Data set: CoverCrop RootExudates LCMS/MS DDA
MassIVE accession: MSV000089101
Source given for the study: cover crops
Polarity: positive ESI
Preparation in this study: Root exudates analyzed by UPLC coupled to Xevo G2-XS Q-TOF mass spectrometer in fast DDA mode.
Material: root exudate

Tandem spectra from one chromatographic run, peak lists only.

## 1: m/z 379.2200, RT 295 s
(89.060 999) (133.087 592) (102.067 269) (80.055 205) (124.079 124) (177.112 82) (124.086 81) (58.046 80) (73.034 68) (73.028 62)

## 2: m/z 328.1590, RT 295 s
(283.037 999) (310.180 96) (161.104 91) (225.091 90) (197.100 75) (227.114 70) (280.171 70) (247.142 64) (282.154 62) (229.076 61)

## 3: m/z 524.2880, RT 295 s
(280.206 999) (381.296 369) (324.761 367) (453.359 349) (210.148 222) (245.110 188) (389.810 159) (444.826 141) (268.215 137) (86.100 129)

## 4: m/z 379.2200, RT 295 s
(89.060 999) (133.087 924) (102.068 441) (124.080 229) (80.052 180) (177.114 142) (102.074 107) (73.030 106) (58.042 76) (146.101 72)

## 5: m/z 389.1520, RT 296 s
(331.174 999) (275.114 208) (371.172 135) (371.154 96) (133.086 88) (313.169 86) (361.080 80) (120.085 79) (372.196 75) (301.206 73)

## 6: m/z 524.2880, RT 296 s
(280.208 999) (381.297 384) (324.751 335) (210.150 258) (453.343 185) (453.854 181) (444.826 157) (389.819 134) (388.792 131) (100.116 130)

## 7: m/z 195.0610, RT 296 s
(92.051 999) (93.054 80) (65.036 54) (65.042 49) (193.092 44) (77.044 35) (165.071 34)

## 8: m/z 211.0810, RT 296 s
(196.089 999) (168.100 160) (168.092 146) (153.070 120) (197.118 116) (193.103 112) (197.098 94) (181.064 92) (169.097 79) (155.086 76)

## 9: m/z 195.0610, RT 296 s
(92.050 999) (65.039 95) (152.064 32) (168.080 32)

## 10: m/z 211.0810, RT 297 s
(196.088 999) (153.068 337) (168.096 227) (181.070 202) (193.102 191) (197.095 164) (169.099 132) (196.112 131) (167.089 121) (153.079 121)

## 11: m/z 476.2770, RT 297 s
(309.198 999) (417.229 355) (310.202 232) (476.274 200) (148.112 200) (123.091 161) (268.134 148) (131.047 144) (250.123 130) (313.182 123)

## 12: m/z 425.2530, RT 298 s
(278.192 999) (296.200 610) (384.156 177) (385.163 165) (380.264 163) (130.086 152) (297.203 142) (279.190 124) (210.132 90) (195.108 76)
